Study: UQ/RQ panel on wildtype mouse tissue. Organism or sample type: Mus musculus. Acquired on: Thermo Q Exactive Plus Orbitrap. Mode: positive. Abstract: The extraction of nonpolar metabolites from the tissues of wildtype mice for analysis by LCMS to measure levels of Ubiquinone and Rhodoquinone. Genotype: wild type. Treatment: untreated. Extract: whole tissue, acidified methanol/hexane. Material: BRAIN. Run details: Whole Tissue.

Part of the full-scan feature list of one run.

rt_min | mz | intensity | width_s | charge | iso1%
2.11 | 816.571 | 8.6e4 | 3 | - | -
2.11 | 820.579 | 6.0e4 | 2 | - | -
2.11 | 764.530 | 5.6e4 | 7 | - | -
2.11 | 842.577 | 2.6e4 | 1 | - | -
2.11 | 760.216 | 4.4e4 | 22 | 1 | 57
2.11 | 742.548 | 3.6e4 | 4 | - | -
2.11 | 861.623 | 4.7e4 | 10 | - | -
2.11 | 665.461 | 2.4e4 | 7 | - | -
2.12 | 725.530 | 8.1e4 | 72 | - | -
2.12 | 803.569 | 5.3e4 | 25 | - | -
2.12 | 761.361 | 4.4e4 | 3 | - | -
2.12 | 830.578 | 8.5e4 | 10 | - | -
2.12 | 801.550 | 7.9e4 | 61 | - | -
2.12 | 845.536 | 3.7e4 | 5 | - | -
2.12 | 854.562 | 3.8e4 | 11 | - | -
2.12 | 892.513 | 3.3e4 | 10 | - | -
2.12 | 823.540 | 2.7e4 | 2 | - | -
2.12 | 681.484 | 2.5e4 | 1 | - | -
2.12 | 902.570 | 4.3e4 | 8 | - | -
2.12 | 853.514 | 2.6e4 | 1 | - | -
2.13 | 741.529 | 3.0e4 | 2 | - | -
2.13 | 929.778 | 3.0e4 | 25 | - | -
2.13 | 818.585 | 5.9e4 | 3 | - | -
2.13 | 954.791 | 2.5e4 | 3 | - | -
2.13 | 872.553 | 3.9e4 | 10 | - | -
2.13 | 824.559 | 4.0e4 | 1 | - | -
2.13 | 805.562 | 6.8e4 | 8 | - | -
2.13 | 918.546 | 6.0e4 | 27 | 1 | 59
2.13 | 850.555 | 5.2e4 | 13 | - | -
2.13 | 749.540 | 4.6e4 | 1 | - | -
2.14 | 874.501 | 3.5e4 | 3 | - | -
2.14 | 816.554 | 8.5e4 | 64 | - | -
2.14 | 848.558 | 4.8e4 | 19 | - | -
2.15 | 748.541 | 8.3e4 | 2 | - | -
2.15 | 764.595 | 5.6e4 | 7 | - | -
2.15 | 862.524 | 3.2e4 | 3 | 1 | 73
2.15 | 844.537 | 6.6e4 | 14 | - | -
2.15 | 861.644 | 5.1e4 | 1 | - | -
2.15 | 831.568 | 4.1e4 | 1 | - | -
2.15 | 902.569 | 3.6e4 | 3 | - | -
2.15 | 877.555 | 3.1e4 | 2 | - | -
2.15 | 738.563 | 3.0e4 | 3 | - | -
2.15 | 881.509 | 5.4e4 | 5 | - | -
2.15 | 741.527 | 3.0e4 | 5 | - | -
2.15 | 842.555 | 2.7e4 | 1 | - | -
2.16 | 734.844 | 4.1e4 | 1 | - | -
2.16 | 848.568 | 3.6e4 | 1 | - | -
2.16 | 831.557 | 3.3e4 | 3 | - | -
2.16 | 868.528 | 2.7e4 | 2 | - | -
2.16 | 876.565 | 5.6e4 | 1 | - | -
2.16 | 612.541 | 5.3e4 | 43 | - | -
2.16 | 906.620 | 5.0e4 | 2 | - | -
2.16 | 861.625 | 4.2e4 | 1 | - | -
2.17 | 803.578 | 4.4e4 | 2 | - | -
2.17 | 780.049 | 2.5e4 | 2 | - | -
2.17 | 851.542 | 2.6e4 | 5 | - | -
2.17 | 768.266 | 2.7e4 | 2 | - | -
2.18 | 911.555 | 4.2e4 | 11 | - | -
2.18 | 824.596 | 3.6e4 | 1 | - | -
2.18 | 925.516 | 2.9e4 | 6 | - | -
2.18 | 805.565 | 4.9e4 | 6 | - | -
2.18 | 876.553 | 4.8e4 | 1 | - | -
2.18 | 760.216 | 4.2e4 | 18 | - | -
2.18 | 752.336 | 2.8e4 | 8 | - | -
2.18 | 819.581 | 2.8e4 | 3 | - | -
2.18 | 615.573 | 2.7e4 | 2 | - | -
2.19 | 761.361 | 3.7e4 | 2 | - | -
2.19 | 861.626 | 4.8e4 | 9 | - | -
2.19 | 902.567 | 3.6e4 | 4 | - | -
2.19 | 716.551 | 2.5e4 | 2 | - | -
2.20 | 748.530 | 8.7e4 | 2 | - | -
2.20 | 906.618 | 5.2e4 | 2 | - | -
2.20 | 780.048 | 2.4e4 | 2 | - | -
2.20 | 876.558 | 5.9e4 | 8 | - | -
2.20 | 864.534 | 2.6e4 | 1 | - | -
2.20 | 772.567 | 8.3e4 | 1 | - | -
2.20 | 604.532 | 6.0e4 | 1 | - | -
2.20 | 823.537 | 3.6e4 | 1 | - | -
2.21 | 868.522 | 2.4e4 | 1 | - | -
2.21 | 818.579 | 4.1e4 | 1 | - | -
2.21 | 854.561 | 2.8e4 | 2 | - | -
2.21 | 818.561 | 4.6e4 | 2 | - | -
2.22 | 882.505 | 2.9e4 | 3 | - | -
2.22 | 912.557 | 2.8e4 | 14 | - | -
2.22 | 765.535 | 4.1e4 | 13 | - | -
2.22 | 654.552 | 2.9e4 | 12 | - | -
2.22 | 773.573 | 3.2e4 | 1 | - | -
2.22 | 889.581 | 4.4e4 | 1 | - | -
2.23 | 822.545 | 4.7e4 | 10 | - | -
2.23 | 742.541 | 3.0e4 | 2 | - | -
2.23 | 824.614 | 2.5e4 | 1 | - | -
2.23 | 831.560 | 3.3e4 | 2 | - | -
2.24 | 749.527 | 5.2e4 | 4 | - | -
2.24 | 752.278 | 3.8e4 | 9 | - | -
2.24 | 773.944 | 2.7e4 | 11 | - | -
2.24 | 655.565 | 2.6e4 | 14 | - | -
2.24 | 850.567 | 4.2e4 | 1 | - | -
2.24 | 773.587 | 4.1e4 | 1 | - | -
2.24 | 864.538 | 2.4e4 | 1 | - | -
2.24 | 824.595 | 2.9e4 | 1 | - | -
2.25 | 861.506 | 2.7e4 | 1 | - | -
2.25 | 749.538 | 3.7e4 | 2 | - | -
2.25 | 872.552 | 3.1e4 | 4 | - | -
2.25 | 728.292 | 2.8e4 | 2 | - | -
2.25 | 882.501 | 2.4e4 | 1 | - | -
2.26 | 862.528 | 3.4e4 | 1 | - | -
2.26 | 919.544 | 2.8e4 | 12 | - | -
2.26 | 773.576 | 3.6e4 | 1 | - | -
2.26 | 738.559 | 3.1e4 | 1 | - | -
2.26 | 842.561 | 3.0e4 | 4 | - | -
2.26 | 854.569 | 2.5e4 | 2 | - | -
2.27 | 906.618 | 4.3e4 | 1 | - | -
2.27 | 868.525 | 2.7e4 | 2 | - | -
2.27 | 876.563 | 5.5e4 | 1 | - | -
2.27 | 761.360 | 4.5e4 | 11 | - | -
2.27 | 749.529 | 5.0e4 | 4 | - | -
2.27 | 824.594 | 3.1e4 | 2 | - | -
2.28 | 820.577 | 5.5e4 | 4 | - | -
2.28 | 617.587 | 2.8e4 | 14 | - | -
2.28 | 748.527 | 8.7e4 | 3 | - | -
2.28 | 764.527 | 5.1e4 | 17 | - | -
2.28 | 874.499 | 4.4e4 | 6 | 1 | 63
2.28 | 906.595 | 4.2e4 | 2 | - | -
2.28 | 831.555 | 3.5e4 | 5 | - | -
2.28 | 900.561 | 3.2e4 | 1 | - | -
2.28 | 773.564 | 3.1e4 | 1 | - | -
2.28 | 677.531 | 2.8e4 | 18 | - | -
2.28 | 738.572 | 2.7e4 | 1 | - | -
2.28 | 864.531 | 2.6e4 | 3 | - | -
2.28 | 862.518 | 2.5e4 | 1 | - | -
2.28 | 740.523 | 5.7e4 | 19 | - | -
2.28 | 881.515 | 4.5e4 | 2 | - | -
2.28 | 878.541 | 2.7e4 | 4 | - | -
2.28 | 816.573 | 7.6e4 | 1 | - | -
2.28 | 892.516 | 3.1e4 | 8 | - | -
2.29 | 889.579 | 4.9e4 | 4 | - | -
2.29 | 727.545 | 3.5e4 | 11 | - | -
2.29 | 764.596 | 4.5e4 | 5 | - | -
2.29 | 854.559 | 2.6e4 | 2 | - | -
2.30 | 850.560 | 4.9e4 | 4 | - | -
2.30 | 911.556 | 4.2e4 | 9 | - | -
2.30 | 845.536 | 4.1e4 | 15 | - | -
2.30 | 761.216 | 2.8e4 | 5 | - | -
2.30 | 877.551 | 3.4e4 | 13 | - | -
2.30 | 780.051 | 2.5e4 | 2 | - | -
2.30 | 797.591 | 5.6e4 | 2 | - | -
2.30 | 776.266 | 3.2e4 | 7 | - | -
2.30 | 862.526 | 2.9e4 | 2 | - | -
2.30 | 868.523 | 2.8e4 | 13 | - | -
2.30 | 820.582 | 5.7e4 | 8 | 1 | 49
2.30 | 817.556 | 4.5e4 | 20 | - | -
2.30 | 728.295 | 2.8e4 | 1 | - | -
2.30 | 851.557 | 2.7e4 | 1 | - | -
2.31 | 824.594 | 3.1e4 | 4 | - | -
2.31 | 912.555 | 3.0e4 | 5 | - | -
2.31 | 908.528 | 3.4e4 | 3 | - | -
2.31 | 903.579 | 2.5e4 | 2 | - | -
2.31 | 876.557 | 6.1e4 | 4 | - | -
2.31 | 863.533 | 3.1e4 | 3 | - | -
2.31 | 707.546 | 2.5e4 | 4 | - | -
2.31 | 842.565 | 3.4e4 | 2 | - | -
2.31 | 613.549 | 2.7e4 | 9 | - | -
2.32 | 875.495 | 3.0e4 | 3 | - | -
2.32 | 867.536 | 2.9e4 | 4 | - | -
2.32 | 748.540 | 7.9e4 | 2 | - | -
2.32 | 804.568 | 7.9e4 | 1 | - | -
2.32 | 772.058 | 2.5e4 | 1 | - | -
2.33 | 638.558 | 2.7e4 | 4 | - | -
2.33 | 925.512 | 2.7e4 | 22 | - | -
2.33 | 773.572 | 4.1e4 | 5 | - | -
2.33 | 738.558 | 3.3e4 | 1 | - | -
2.33 | 758.227 | 2.7e4 | 8 | - | -
2.33 | 788.044 | 2.7e4 | 1 | - | -
2.33 | 749.543 | 3.3e4 | 1 | - | -
2.33 | 872.551 | 2.8e4 | 3 | - | -
2.34 | 742.546 | 2.5e4 | 1 | - | -
2.34 | 805.565 | 3.8e4 | 4 | - | -
2.34 | 685.205 | 2.4e4 | 22 | - | -
2.34 | 749.526 | 4.2e4 | 2 | - | -
2.34 | 881.507 | 5.1e4 | 74 | - | -
2.35 | 900.553 | 2.9e4 | 5 | - | -
2.35 | 824.614 | 2.7e4 | 1 | - | -
2.35 | 797.594 | 6.1e4 | 1 | - | -
2.35 | 734.844 | 4.3e4 | 1 | - | -
2.35 | 764.596 | 4.1e4 | 3 | - | -
2.35 | 765.537 | 3.1e4 | 5 | - | -
2.35 | 752.841 | 3.0e4 | 9 | - | -
2.35 | 854.563 | 2.9e4 | 2 | - | -
2.35 | 761.216 | 2.9e4 | 2 | - | -
2.35 | 819.584 | 2.6e4 | 2 | - | -
2.35 | 849.558 | 2.5e4 | 1 | - | -
2.35 | 852.502 | 4.0e4 | 16 | - | -
2.35 | 861.627 | 3.4e4 | 10 | - | -
2.35 | 819.575 | 2.7e4 | 2 | - | -
2.35 | 886.547 | 6.0e4 | 15 | - | -
2.35 | 822.547 | 4.2e4 | 8 | - | -
2.35 | 892.524 | 2.9e4 | 1 | - | -
2.36 | 797.587 | 5.3e4 | 7 | - | -
2.36 | 850.563 | 4.7e4 | 1 | - | -
2.36 | 842.561 | 3.2e4 | 1 | - | -
